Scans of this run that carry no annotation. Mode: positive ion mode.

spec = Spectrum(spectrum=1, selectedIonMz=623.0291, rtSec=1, mz=[243.7670, 289.9453, 290.9287, 331.9591, 351.9585, 391.9819, 393.9739, 413.9749, 415.9668, 455.9899, 457.9807, 475.9912, 477.9891, 478.9835, 540.0048, 558.0150, 621.2620, 623.0306], RelativeIntensity=[12.9, 15.3, 15.8, 14.5, 15.3, 13.0, 23.6, 13.9, 18.1, 22.4, 13.5, 27.7, 40.7, 14.3, 100.0, 20.5, 13.2, 95.2])

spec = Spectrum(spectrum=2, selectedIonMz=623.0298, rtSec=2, mz=[186.9598, 329.9539, 336.9408, 351.9602, 391.9706, 393.9694, 395.9684, 413.9749, 415.9717, 455.9860, 457.9864, 475.9931, 477.0024, 477.9913, 540.0051, 558.0135, 559.0297, 623.0283], RelativeIntensity=[22.0, 16.5, 12.4, 16.3, 23.7, 34.5, 20.3, 31.6, 15.9, 28.4, 15.0, 51.1, 15.7, 67.8, 89.6, 24.0, 14.6, 100.0])

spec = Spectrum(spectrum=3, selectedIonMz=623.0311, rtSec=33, mz=[287.9513, 331.9482, 341.1354, 351.9563, 352.9434, 353.9574, 393.9730, 411.9778, 413.9774, 415.9734, 455.9787, 457.9850, 475.9957, 477.9842, 540.0069, 541.0149, 558.0126, 623.0305], RelativeIntensity=[24.6, 26.9, 12.9, 25.7, 15.4, 27.3, 18.9, 13.1, 28.8, 15.4, 19.8, 17.0, 32.2, 38.6, 100.0, 17.9, 56.8, 75.2])

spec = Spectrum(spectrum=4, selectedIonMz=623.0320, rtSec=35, mz=[125.9931, 254.9302, 290.9297, 331.9543, 351.9609, 352.9403, 373.9688, 376.4200, 393.9698, 414.9659, 455.9888, 457.9855, 475.9951, 477.9943, 540.0057, 541.0106, 558.0133, 623.0301], RelativeIntensity=[17.8, 12.2, 19.9, 17.8, 19.5, 12.6, 14.6, 10.8, 25.0, 12.9, 19.2, 18.8, 29.1, 35.3, 100.0, 24.2, 27.5, 98.1])

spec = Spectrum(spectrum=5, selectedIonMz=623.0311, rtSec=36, mz=[287.9502, 289.9419, 290.9245, 291.9401, 331.9553, 351.9552, 393.9679, 413.9749, 415.9707, 435.9785, 455.9946, 457.9828, 476.0024, 477.9909, 494.0066, 540.0062, 558.0164, 623.0288], RelativeIntensity=[14.3, 14.6, 14.0, 11.7, 12.5, 13.3, 14.0, 13.7, 15.3, 16.9, 25.4, 13.7, 22.0, 62.1, 21.6, 68.3, 34.8, 100.0])

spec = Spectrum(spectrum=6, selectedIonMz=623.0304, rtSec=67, mz=[291.9629, 316.9694, 329.9569, 331.9523, 349.9631, 351.9576, 353.9684, 393.9718, 415.9759, 455.9902, 475.9914, 476.9987, 477.9898, 540.0037, 541.0081, 558.0136, 559.0208, 623.0270], RelativeIntensity=[14.4, 12.1, 15.6, 16.3, 15.3, 22.5, 11.9, 34.2, 18.2, 23.7, 23.4, 12.4, 32.1, 100.0, 12.9, 35.8, 11.6, 95.3])

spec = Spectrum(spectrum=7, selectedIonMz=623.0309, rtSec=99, mz=[291.9322, 329.9748, 331.9529, 351.9584, 353.9576, 391.9809, 393.9780, 411.9785, 455.9836, 475.9940, 476.9888, 477.9882, 496.0024, 540.0052, 541.0068, 558.0156, 610.3111, 623.0274], RelativeIntensity=[14.2, 16.7, 29.6, 11.8, 19.6, 14.5, 24.0, 11.7, 22.9, 16.5, 22.7, 35.0, 12.2, 84.6, 18.2, 31.5, 12.0, 100.0])

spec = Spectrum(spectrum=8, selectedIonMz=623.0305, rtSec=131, mz=[245.9466, 269.9398, 287.9518, 288.9275, 290.9279, 329.9549, 351.9590, 353.9570, 391.9828, 393.9728, 411.9912, 415.9654, 455.9828, 475.9938, 477.9908, 540.0082, 558.0168, 623.0300], RelativeIntensity=[17.4, 32.8, 14.8, 16.8, 20.3, 15.2, 16.4, 18.7, 18.2, 46.5, 14.8, 36.9, 42.8, 27.4, 59.0, 79.3, 44.4, 100.0])

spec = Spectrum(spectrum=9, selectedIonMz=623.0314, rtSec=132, mz=[125.9889, 168.0054, 185.9556, 250.9106, 289.9406, 354.9315, 373.9707, 393.9708, 413.9775, 437.9357, 455.9864, 457.9860, 475.9952, 477.9882, 540.0049, 541.0115, 558.0121, 623.0327], RelativeIntensity=[16.1, 12.2, 10.6, 13.3, 18.4, 10.9, 9.9, 17.5, 21.1, 9.7, 20.0, 10.3, 15.3, 44.4, 100.0, 12.5, 28.3, 66.3])

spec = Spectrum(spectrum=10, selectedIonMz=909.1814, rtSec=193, mz=[225.1224, 279.0904, 301.0731, 355.0127, 371.0125, 389.0300, 474.0824, 595.1191, 613.1310, 614.1356, 615.1262, 615.1785, 631.0906, 631.1437, 632.1310, 653.1794, 654.1393, 672.8488], RelativeIntensity=[12.3, 17.6, 58.4, 12.5, 16.6, 29.1, 12.9, 28.5, 100.0, 39.7, 29.3, 16.2, 21.9, 33.2, 21.9, 12.7, 15.2, 12.9])

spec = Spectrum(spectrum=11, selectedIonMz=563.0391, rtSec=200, mz=[108.0454, 109.0485, 156.0108, 271.0358, 273.0269, 293.0138, 294.0157, 295.0109, 311.0234, 326.9808, 334.0409, 344.9998, 363.0104], RelativeIntensity=[6.4, 4.1, 12.0, 5.7, 4.5, 100.0, 20.8, 13.1, 8.1, 3.7, 3.8, 9.9, 6.8])

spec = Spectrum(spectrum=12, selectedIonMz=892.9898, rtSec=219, mz=[106.0532, 285.0184, 286.0221, 288.0259, 307.0011, 308.0074, 309.0009, 325.0170, 328.9816, 358.9940, 478.4854, 483.9776, 484.9762, 608.9846, 624.9831, 626.9866, 628.9899, 648.9666], RelativeIntensity=[17.2, 36.8, 18.4, 23.7, 98.0, 24.9, 57.6, 15.7, 92.7, 16.0, 17.7, 22.8, 15.7, 19.1, 100.0, 22.3, 21.3, 27.4])

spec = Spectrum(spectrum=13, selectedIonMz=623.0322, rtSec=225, mz=[175.0157, 238.9774, 274.9237, 291.9372, 329.9589, 331.9559, 349.9749, 351.9584, 393.9673, 413.9794, 455.9783, 475.9909, 477.9906, 540.0055, 541.0088, 558.0100, 559.0245, 623.0318], RelativeIntensity=[14.5, 12.4, 20.4, 13.1, 13.6, 20.8, 13.4, 29.0, 15.4, 13.4, 31.2, 12.7, 17.6, 99.5, 22.2, 14.2, 25.4, 100.0])

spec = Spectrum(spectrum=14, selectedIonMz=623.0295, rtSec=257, mz=[125.9903, 248.9874, 269.9759, 331.9484, 393.9763, 394.9610, 413.9769, 415.9722, 433.9779, 455.9885, 475.9915, 477.9845, 478.9975, 540.0009, 541.0181, 558.0100, 559.0222, 623.0326], RelativeIntensity=[18.4, 24.3, 17.0, 29.7, 37.0, 17.7, 23.8, 33.3, 19.3, 22.2, 50.0, 57.8, 23.8, 80.9, 29.7, 21.7, 24.3, 100.0])

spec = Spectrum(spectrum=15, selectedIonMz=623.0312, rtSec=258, mz=[156.0785, 289.9422, 311.0801, 312.0846, 313.0744, 329.9645, 351.9643, 413.9657, 415.9836, 416.9681, 424.9957, 455.9862, 457.9652, 475.9948, 477.9848, 540.0032, 541.0096, 623.0282], RelativeIntensity=[18.9, 17.2, 65.0, 28.0, 20.0, 20.6, 16.6, 23.0, 24.3, 16.1, 19.8, 21.1, 16.8, 38.7, 29.9, 100.0, 24.1, 64.1])

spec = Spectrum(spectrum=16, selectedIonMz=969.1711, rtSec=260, mz=[156.0791, 311.0793, 333.0620, 334.0654, 355.0450, 356.0435, 373.0572, 385.0487, 513.5616, 657.9996, 659.1016, 660.1045, 661.0991, 661.2364, 662.1210, 681.0767, 686.5200, 806.0905], RelativeIntensity=[5.2, 26.9, 13.3, 5.7, 17.4, 6.0, 4.9, 5.2, 6.7, 6.7, 100.0, 38.2, 10.8, 5.3, 5.4, 8.0, 5.4, 4.8])

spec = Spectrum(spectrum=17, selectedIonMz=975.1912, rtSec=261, mz=[247.9534, 333.0645, 353.0230, 355.0444, 356.0469, 357.0456, 665.1213, 667.0994], RelativeIntensity=[3.0, 12.4, 3.2, 100.0, 21.7, 7.7, 4.7, 4.9])

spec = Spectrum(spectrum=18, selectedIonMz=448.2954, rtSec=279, mz=[99.0431, 131.0014, 139.0738, 149.0162, 168.0777, 172.0597, 175.0290, 186.9873, 206.9761, 228.8661, 228.9895, 243.0665, 252.9585, 262.9413, 285.9451, 317.1961, 336.8865, 448.2985], RelativeIntensity=[42.0, 51.0, 54.0, 63.0, 56.0, 46.0, 49.0, 51.0, 72.0, 50.0, 59.0, 56.0, 55.0, 53.0, 40.0, 55.0, 41.0, 100.0])

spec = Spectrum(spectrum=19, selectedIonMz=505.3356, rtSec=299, mz=[124.9416, 153.0297, 165.0887, 189.0205, 232.2466, 234.8836, 279.1922, 293.0987, 317.2882, 331.0235, 335.8293, 340.9376, 357.2261, 365.1140, 447.3122, 451.2602, 461.3108, 505.3341], RelativeIntensity=[11.5, 9.3, 10.0, 14.5, 9.5, 12.4, 16.3, 10.9, 10.8, 12.1, 10.6, 9.6, 8.7, 8.7, 10.0, 9.1, 12.4, 100.0])

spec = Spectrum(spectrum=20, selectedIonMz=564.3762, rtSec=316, mz=[131.0013, 163.0364, 186.9626, 208.9596, 218.9113, 259.0200, 264.9303, 272.9265, 294.1440, 341.9399, 364.8742, 376.9794, 424.7413, 429.2432, 438.9386, 524.8394], RelativeIntensity=[72.7, 63.7, 71.2, 62.1, 65.2, 89.4, 65.2, 39.4, 86.4, 86.4, 51.5, 51.5, 40.9, 100.0, 69.7, 83.3])

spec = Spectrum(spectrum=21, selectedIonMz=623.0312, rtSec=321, mz=[158.9107, 226.9816, 251.1629, 290.9275, 303.0201, 331.9551, 349.9731, 352.9409, 372.9462, 374.0257, 393.9728, 457.9825, 477.9908, 495.9951, 540.0036, 541.0056, 558.0151, 623.0317], RelativeIntensity=[12.9, 15.1, 13.5, 26.6, 16.5, 24.2, 15.7, 23.2, 13.9, 13.9, 26.2, 21.0, 47.8, 15.5, 85.7, 15.3, 29.6, 100.0])

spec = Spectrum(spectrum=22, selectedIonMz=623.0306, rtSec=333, mz=[125.9912, 226.9723, 309.9518, 322.0849, 322.1064, 323.1113, 352.9493, 373.9568, 393.9677, 395.9606, 455.9800, 456.9955, 475.9952, 477.9869, 540.0067, 558.0121, 621.4183, 623.0283], RelativeIntensity=[16.6, 24.4, 21.6, 21.8, 18.5, 21.1, 16.4, 19.8, 23.5, 23.1, 31.9, 23.5, 19.8, 52.6, 96.8, 40.7, 42.0, 100.0])

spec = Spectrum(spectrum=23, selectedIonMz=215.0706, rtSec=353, mz=[84.9942, 111.1446, 118.0663, 127.0567, 133.9688, 140.0529, 154.0640, 167.0765, 184.1117, 185.0864, 185.8959, 198.0907, 210.0817, 212.1062, 213.1092], RelativeIntensity=[21.9, 13.1, 20.7, 20.7, 15.1, 17.1, 22.3, 25.9, 100.0, 21.5, 16.3, 15.9, 21.5, 96.8, 27.9])

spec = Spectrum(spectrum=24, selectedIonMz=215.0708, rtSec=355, mz=[126.0996, 128.0648, 129.0678, 143.0756, 147.0136, 153.8619, 154.0641, 157.0815, 163.1482, 172.0437, 179.8506, 182.0968, 184.1133, 185.1271, 198.8217, 206.7558, 212.1078, 213.1117], RelativeIntensity=[18.8, 13.5, 12.5, 14.7, 20.4, 15.7, 15.1, 16.0, 17.2, 14.4, 16.6, 18.8, 79.0, 21.3, 14.1, 19.8, 100.0, 20.7])

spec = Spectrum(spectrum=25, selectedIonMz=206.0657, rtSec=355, mz=[150.0613, 167.0714, 174.1017, 181.0816, 184.1123, 185.1176, 191.9835, 192.2067, 194.0991, 196.1149, 197.1100], RelativeIntensity=[52.2, 42.0, 34.8, 33.3, 100.0, 38.4, 41.3, 37.7, 37.7, 49.3, 35.5])

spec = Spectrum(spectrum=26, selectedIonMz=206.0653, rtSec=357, mz=[124.1052, 141.0711, 150.0613, 152.0843, 156.0816, 169.0919, 184.1134, 195.1030], RelativeIntensity=[40.2, 41.1, 30.8, 68.2, 29.9, 50.5, 100.0, 44.8])

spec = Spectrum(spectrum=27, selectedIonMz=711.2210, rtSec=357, mz=[336.1195, 337.1218, 338.1243, 341.0108, 350.9530, 398.0922, 398.1754, 399.0969, 416.0562, 416.0998, 417.1057, 419.1028, 420.1370, 439.1300, 440.1266, 575.5137, 603.0216, 711.2160], RelativeIntensity=[45.1, 19.5, 4.5, 4.4, 5.4, 67.6, 4.5, 14.7, 4.7, 100.0, 14.3, 5.1, 4.3, 8.3, 4.4, 4.4, 4.3, 11.7])

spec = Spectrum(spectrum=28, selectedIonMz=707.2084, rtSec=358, mz=[199.8095, 257.9878, 263.3055, 336.1199, 337.1234, 397.3205, 398.0905, 398.1338, 398.2165, 407.0794, 416.1028, 417.1018, 423.9267, 428.0746, 453.8522, 485.0040, 599.3029, 668.2421], RelativeIntensity=[10.5, 8.9, 10.8, 100.0, 20.4, 11.4, 70.2, 9.9, 9.4, 11.9, 68.6, 9.2, 9.6, 9.6, 9.6, 10.3, 13.0, 10.3])

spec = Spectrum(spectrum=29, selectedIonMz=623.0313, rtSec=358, mz=[182.8299, 268.0930, 289.2791, 313.1312, 331.9560, 336.1226, 337.1269, 390.1025, 393.9673, 413.9777, 477.9893, 478.9956, 521.2709, 540.0020, 541.0060, 558.0173, 562.3328, 623.0329], RelativeIntensity=[21.0, 27.6, 19.8, 46.8, 30.3, 57.7, 20.1, 20.7, 69.7, 41.1, 67.0, 33.0, 21.3, 96.7, 25.5, 51.1, 20.4, 100.0])

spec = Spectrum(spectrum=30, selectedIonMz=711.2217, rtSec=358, mz=[316.0888, 332.9976, 336.1186, 336.1631, 337.1229, 350.6514, 398.0906, 399.0936, 416.1021, 416.1595, 417.1040, 418.7975, 419.1393, 435.6632, 439.1204, 465.1138, 565.0181, 603.9836], RelativeIntensity=[8.5, 9.2, 47.2, 8.7, 15.9, 10.5, 68.1, 35.9, 100.0, 9.3, 34.9, 8.4, 11.1, 8.4, 16.1, 11.6, 8.7, 9.0])

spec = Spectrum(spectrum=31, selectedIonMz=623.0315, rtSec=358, mz=[250.9767, 288.9309, 336.1196, 337.1224, 353.9448, 373.9675, 393.9690, 415.9737, 455.9826, 475.9875, 478.9640, 540.0056, 558.0178, 571.0919, 620.1978, 620.8713, 621.5054, 623.0313], RelativeIntensity=[16.4, 18.9, 41.2, 24.8, 24.8, 18.7, 34.0, 26.6, 17.6, 36.1, 19.7, 53.5, 46.3, 22.3, 19.7, 17.4, 19.2, 100.0])

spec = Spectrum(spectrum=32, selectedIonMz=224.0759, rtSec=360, mz=[64.9612, 92.0570, 98.0053, 98.9758, 107.0546, 109.1067, 113.9656, 118.0478, 149.0112, 168.0853, 172.1089, 179.0634, 184.1155, 191.1444, 196.1038, 206.0933, 207.0601, 212.1077], RelativeIntensity=[25.2, 33.5, 26.6, 26.1, 22.5, 36.2, 25.7, 38.1, 23.9, 27.5, 21.1, 83.0, 47.2, 22.0, 24.8, 23.9, 100.0, 21.1])

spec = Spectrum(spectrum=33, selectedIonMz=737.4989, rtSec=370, mz=[120.9689, 151.0051, 164.0100, 184.0730, 230.8671, 233.1758, 331.0232, 386.2369, 478.8204, 549.5048, 644.0187, 647.9872, 648.9844, 653.0471, 664.9060, 696.9292, 696.9764, 737.5037], RelativeIntensity=[11.4, 13.0, 10.4, 18.8, 9.0, 11.2, 10.4, 9.6, 10.8, 9.8, 19.2, 11.2, 11.4, 9.2, 9.6, 13.0, 10.6, 100.0])

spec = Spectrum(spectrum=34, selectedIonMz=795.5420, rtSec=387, mz=[117.0879, 146.9823, 158.9055, 176.1378, 311.2902, 337.1090, 355.3087, 444.2315, 475.2215, 487.0726, 490.0252, 494.6035, 523.1016, 593.0951, 640.0172, 729.4750, 749.9378, 795.5413], RelativeIntensity=[8.9, 8.7, 10.0, 10.2, 7.9, 8.1, 8.1, 7.9, 6.7, 8.7, 6.4, 7.7, 6.6, 6.9, 6.6, 6.6, 10.2, 100.0])

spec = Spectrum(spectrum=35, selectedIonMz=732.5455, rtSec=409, mz=[114.0768, 120.0838, 184.0733, 185.9612, 256.8176, 279.3117, 357.2524, 371.2320, 392.8363, 545.2128, 556.8409, 575.1899, 591.5363, 593.5373, 594.0349, 651.0630, 691.0021, 729.5773], RelativeIntensity=[10.9, 14.9, 100.0, 8.4, 9.0, 11.3, 8.8, 9.7, 8.6, 12.6, 12.8, 10.9, 18.3, 10.3, 9.0, 8.8, 8.8, 9.2])

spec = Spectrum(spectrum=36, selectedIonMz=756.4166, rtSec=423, mz=[86.1011, 101.0613, 102.0669, 117.0986, 164.0050, 178.0398, 184.0226, 184.0741, 231.0818, 279.7005, 301.2094, 324.7783, 475.1133, 608.6584, 632.7161, 664.3787, 681.0107, 694.0203], RelativeIntensity=[14.4, 10.5, 13.3, 13.6, 11.2, 16.8, 10.5, 100.0, 15.1, 14.9, 12.7, 15.5, 10.5, 12.0, 12.0, 12.3, 10.9, 14.2])

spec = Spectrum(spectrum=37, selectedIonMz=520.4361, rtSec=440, mz=[85.1061, 111.9635, 164.9278, 173.1405, 204.0608, 241.1735, 242.2843, 243.2884, 245.0197, 245.9759, 254.9160, 259.0650, 280.1494, 301.1713, 303.3001, 318.8693, 320.9563, 367.2554], RelativeIntensity=[10.3, 8.1, 5.5, 12.4, 8.3, 6.7, 100.0, 13.9, 8.1, 7.0, 6.9, 5.4, 8.2, 5.4, 7.0, 7.3, 6.7, 9.2])

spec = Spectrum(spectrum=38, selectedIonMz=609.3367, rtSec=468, mz=[80.9514, 106.0492, 177.1313, 184.0739, 209.1065, 260.0996, 265.2543, 307.0228, 333.0298, 337.2880, 343.2355, 401.2173, 419.2007, 480.1354, 556.2969, 607.3351, 607.3744, 609.3405], RelativeIntensity=[8.5, 15.5, 8.0, 13.8, 11.3, 8.3, 11.3, 11.1, 8.9, 10.7, 9.3, 9.9, 8.9, 9.1, 12.0, 7.8, 7.8, 100.0])

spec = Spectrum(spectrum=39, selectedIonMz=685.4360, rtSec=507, mz=[110.0639, 153.1304, 162.0279, 165.0248, 204.0835, 205.1071, 341.0108, 353.2657, 353.3441, 355.2636, 540.0032, 542.5283, 547.4836, 549.4908, 552.3297, 662.5555, 677.8342, 685.4290], RelativeIntensity=[9.1, 12.0, 11.4, 10.6, 10.4, 11.6, 13.9, 47.1, 10.0, 10.2, 11.6, 11.6, 16.4, 12.7, 9.8, 12.7, 9.5, 100.0])

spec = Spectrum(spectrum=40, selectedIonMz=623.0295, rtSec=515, mz=[65.9067, 115.0871, 264.2683, 282.2762, 292.9229, 331.9537, 351.2982, 352.3008, 369.3062, 373.9662, 475.9846, 477.9880, 540.0095, 541.0043, 558.0202, 620.3764, 620.4606, 623.0304], RelativeIntensity=[28.1, 100.0, 29.6, 31.4, 27.7, 30.3, 47.1, 35.4, 75.2, 27.4, 46.3, 40.9, 61.6, 36.1, 51.4, 28.8, 28.1, 86.5])

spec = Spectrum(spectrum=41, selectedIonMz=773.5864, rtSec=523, mz=[97.9305, 163.1153, 184.0735, 229.0707, 252.2723, 264.2729, 390.3737, 430.1132, 487.3668, 509.3450, 563.5878, 602.5356, 605.5532, 629.5455, 631.5646, 634.5826, 673.6026, 773.5821], RelativeIntensity=[12.2, 14.8, 100.0, 15.0, 14.4, 16.6, 13.9, 15.0, 13.3, 13.0, 12.2, 13.3, 12.6, 18.8, 18.1, 13.5, 12.8, 40.5])

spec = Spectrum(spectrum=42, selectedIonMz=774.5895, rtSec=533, mz=[96.0901, 157.1638, 184.0729, 185.0785, 189.1708, 205.1100, 265.2639, 462.2932, 475.3428, 559.1509, 578.5173, 603.5442, 605.7536, 631.5781, 633.5763, 675.6374, 693.9891, 774.5918], RelativeIntensity=[12.3, 12.5, 100.0, 13.8, 11.5, 15.6, 14.4, 11.9, 13.0, 11.9, 12.8, 12.8, 11.5, 23.1, 14.2, 18.4, 16.0, 16.4])

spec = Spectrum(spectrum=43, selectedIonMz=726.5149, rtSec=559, mz=[115.0758, 117.0946, 184.0743, 184.0935, 215.1462, 233.1784, 291.2167, 320.2409, 589.5171, 607.5700, 663.4526, 664.4479, 665.4534, 668.5004, 685.4340, 686.4426, 687.4374, 726.5067], RelativeIntensity=[8.4, 16.7, 10.4, 8.0, 8.0, 14.8, 8.7, 7.6, 13.0, 7.6, 11.4, 10.6, 8.0, 12.1, 100.0, 54.1, 13.0, 15.4])

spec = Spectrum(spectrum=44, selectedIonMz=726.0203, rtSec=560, mz=[72.0786, 117.0890, 118.0984, 175.1339, 177.1100, 186.1192, 233.1757, 429.2846, 589.5209, 590.5126, 607.3787, 663.4468, 664.4683, 685.4321, 686.4364, 687.4327, 688.4349, 704.4525], RelativeIntensity=[6.9, 10.8, 7.1, 11.7, 6.5, 10.4, 10.3, 6.1, 7.7, 9.3, 9.1, 8.6, 8.5, 100.0, 31.7, 9.8, 6.9, 9.8])

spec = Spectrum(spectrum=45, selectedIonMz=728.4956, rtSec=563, mz=[87.0462, 97.1020, 117.0904, 138.1095, 157.0988, 175.1272, 176.1324, 184.0742, 186.1236, 215.1430, 233.1734, 302.2103, 589.5161, 591.5346, 598.3295, 685.4322, 686.4379, 687.4474], RelativeIntensity=[9.1, 9.8, 15.9, 8.7, 9.9, 9.4, 10.1, 70.2, 14.6, 17.1, 13.3, 10.1, 17.4, 35.8, 8.3, 100.0, 38.3, 9.7])

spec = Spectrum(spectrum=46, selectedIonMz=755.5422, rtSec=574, mz=[51.0308, 86.0975, 87.0463, 117.0916, 164.0157, 183.7990, 184.0737, 186.1250, 215.1518, 233.1799, 273.1841, 407.2964, 409.2766, 507.3283, 576.5686, 697.4749, 753.5758, 755.5475], RelativeIntensity=[6.9, 5.9, 5.4, 13.0, 5.3, 6.3, 100.0, 10.0, 5.8, 8.1, 5.9, 6.8, 6.1, 5.4, 6.5, 6.9, 6.9, 7.0])

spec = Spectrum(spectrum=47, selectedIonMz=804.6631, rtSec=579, mz=[87.0463, 112.0877, 124.9994, 184.0743, 185.0798, 256.9450, 264.2678, 291.2198, 371.2549, 382.2899, 479.3212, 565.5242, 596.0812, 605.3429, 623.4997, 648.5142, 661.6118, 687.6305], RelativeIntensity=[4.9, 5.7, 5.6, 100.0, 16.2, 6.1, 5.6, 5.4, 5.3, 5.3, 5.3, 5.2, 5.1, 5.2, 5.4, 5.0, 8.2, 5.6])

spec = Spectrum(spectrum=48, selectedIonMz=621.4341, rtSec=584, mz=[99.0808, 115.0876, 166.1300, 219.2088, 252.2710, 264.2686, 265.2689, 282.2817, 371.3316, 451.3617, 574.5870, 584.6539, 602.6074, 604.5990, 605.6047, 619.3568, 619.4382, 619.6010], RelativeIntensity=[14.9, 27.9, 15.1, 14.6, 14.9, 100.0, 55.4, 23.7, 16.3, 14.9, 23.7, 16.5, 18.8, 60.0, 26.3, 59.8, 14.9, 22.3])

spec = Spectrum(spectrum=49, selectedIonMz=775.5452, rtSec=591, mz=[117.0912, 175.0209, 175.1326, 184.0737, 185.0729, 186.1247, 204.1563, 222.1194, 233.1769, 244.1638, 261.1633, 270.7111, 291.2148, 293.2209, 302.2104, 407.3054, 634.5719, 773.5876], RelativeIntensity=[100.0, 22.8, 95.1, 67.4, 22.2, 36.8, 26.4, 23.1, 57.0, 24.1, 21.5, 22.5, 38.4, 28.0, 41.4, 44.3, 21.5, 45.3])

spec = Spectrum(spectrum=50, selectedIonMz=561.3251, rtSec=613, mz=[139.0691, 225.1583, 258.1093, 264.2581, 282.2800, 299.3040, 309.2280, 310.3101, 327.3298, 334.1847, 339.3208, 387.2888, 495.0457, 515.3145, 559.3807, 559.5164, 559.5789, 561.3171], RelativeIntensity=[14.3, 14.1, 11.3, 13.0, 77.0, 24.6, 10.9, 100.0, 12.8, 12.4, 10.9, 12.0, 12.6, 34.4, 33.0, 41.5, 11.3, 47.8])

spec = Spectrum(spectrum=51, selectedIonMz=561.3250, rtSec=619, mz=[95.0854, 186.9628, 267.0768, 281.2941, 281.3370, 282.2792, 299.3026, 309.3289, 310.3102, 312.3258, 327.3391, 333.2768, 459.4042, 558.4509, 558.5354, 559.2121, 559.3860, 559.5186], RelativeIntensity=[10.1, 10.6, 10.9, 35.5, 10.2, 100.0, 24.6, 17.6, 83.6, 10.9, 12.3, 10.4, 10.6, 16.7, 13.0, 10.2, 32.4, 36.9])

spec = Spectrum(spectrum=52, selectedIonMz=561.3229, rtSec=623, mz=[115.1130, 178.1326, 252.8603, 264.2732, 281.2935, 282.2780, 299.3077, 309.3235, 310.3126, 327.3355, 375.1371, 401.3325, 425.4547, 515.3250, 559.3787, 559.5135, 559.5974, 561.3211], RelativeIntensity=[6.6, 6.7, 7.7, 7.8, 24.9, 81.1, 24.2, 19.7, 100.0, 22.0, 6.0, 7.5, 6.4, 6.8, 14.0, 28.7, 6.7, 35.3])

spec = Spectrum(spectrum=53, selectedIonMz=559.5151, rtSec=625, mz=[83.0882, 184.0737, 206.8873, 225.1074, 268.1009, 282.2846, 310.3087, 406.0171, 424.6799, 432.3914, 469.3374, 479.1640, 498.4834, 503.1499, 515.3152, 516.3174, 557.6520, 559.5156], RelativeIntensity=[9.3, 8.7, 6.6, 6.5, 9.7, 8.0, 9.7, 7.2, 8.9, 8.0, 10.0, 7.2, 8.5, 8.3, 14.8, 9.4, 7.3, 100.0])

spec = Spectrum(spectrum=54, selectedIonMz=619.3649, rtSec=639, mz=[117.0965, 163.1483, 166.1709, 252.2706, 264.2671, 265.2726, 269.2057, 282.2721, 381.3733, 411.9955, 477.9881, 519.8335, 540.0084, 558.0030, 573.3416, 611.3932, 617.5131, 619.3652], RelativeIntensity=[22.7, 24.8, 20.6, 21.3, 100.0, 29.1, 21.3, 25.5, 24.1, 27.3, 28.7, 22.7, 46.8, 24.8, 22.7, 23.4, 41.1, 93.3])

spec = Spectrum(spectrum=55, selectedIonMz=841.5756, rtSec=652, mz=[87.0467, 117.0911, 145.0842, 176.1299, 200.1224, 203.1284, 229.1460, 258.1663, 261.1666, 287.1850, 287.6889, 291.2182, 314.7297, 316.2055, 325.2082, 338.7680, 543.3760, 838.5958], RelativeIntensity=[64.0, 31.7, 32.6, 22.4, 100.0, 92.9, 32.9, 26.1, 39.5, 35.1, 50.9, 25.8, 21.4, 26.1, 22.4, 22.0, 24.5, 21.1])

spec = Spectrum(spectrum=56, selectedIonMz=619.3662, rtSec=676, mz=[82.0641, 84.9889, 108.0939, 135.0850, 250.2534, 262.2518, 264.2716, 282.2761, 284.9681, 351.9709, 362.3089, 455.9919, 475.9886, 477.9804, 495.3073, 540.0133, 617.4912, 619.3632], RelativeIntensity=[22.8, 19.0, 21.8, 24.8, 20.8, 25.9, 37.7, 21.1, 18.4, 19.7, 23.1, 31.0, 20.1, 22.1, 19.0, 38.1, 25.2, 100.0])

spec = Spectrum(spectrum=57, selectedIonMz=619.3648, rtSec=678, mz=[87.0444, 123.0425, 139.1160, 206.9018, 264.2691, 265.2745, 280.2623, 282.2782, 283.2624, 283.2858, 334.9483, 394.9865, 415.9876, 540.0109, 558.0221, 573.3535, 617.3848, 619.3694], RelativeIntensity=[28.4, 25.2, 21.2, 19.8, 66.6, 20.1, 23.0, 34.5, 20.5, 20.5, 23.7, 20.5, 22.7, 20.5, 34.5, 41.0, 29.5, 100.0])

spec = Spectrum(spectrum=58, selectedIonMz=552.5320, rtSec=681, mz=[95.0855, 146.9367, 203.0259, 204.1377, 205.1529, 225.9675, 250.2501, 264.2685, 278.2829, 282.2754, 283.2821, 341.1874, 372.1634, 385.1444, 415.2583, 531.3499, 550.4147, 550.6295], RelativeIntensity=[10.7, 10.1, 9.1, 10.3, 15.1, 10.1, 9.7, 20.8, 14.2, 21.4, 9.7, 9.1, 9.9, 10.1, 10.5, 9.1, 9.7, 100.0])

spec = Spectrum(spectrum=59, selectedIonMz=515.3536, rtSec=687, mz=[62.0311, 107.0875, 123.0402, 142.0787, 142.9449, 242.2830, 264.2709, 284.2568, 313.1975, 365.1708, 381.7924, 426.8171, 432.1974, 464.1542, 473.2562, 502.8738, 513.3940, 515.3539], RelativeIntensity=[14.0, 10.5, 9.7, 11.6, 10.1, 9.7, 12.0, 8.6, 12.0, 8.2, 8.4, 11.8, 10.7, 9.3, 8.4, 12.5, 9.9, 100.0])

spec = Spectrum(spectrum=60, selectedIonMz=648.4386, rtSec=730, mz=[178.8096, 215.1437, 242.2957, 264.2669, 278.2857, 282.2791, 284.9909, 309.2801, 312.2973, 340.9151, 369.3130, 387.3118, 475.2990, 487.3091, 496.2799, 630.6129, 631.6204, 648.4396], RelativeIntensity=[12.9, 16.2, 12.3, 100.0, 11.9, 13.8, 11.1, 12.9, 11.1, 15.6, 11.5, 12.7, 11.9, 13.1, 12.5, 14.6, 11.3, 17.2])

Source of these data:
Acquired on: maXis
Preparation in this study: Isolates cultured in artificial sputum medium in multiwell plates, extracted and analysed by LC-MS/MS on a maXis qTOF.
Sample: run type: pooled QC
Title: CF Strains ASM Media
Tags: Cystic Fibrosis, isolates, pathogen
Repository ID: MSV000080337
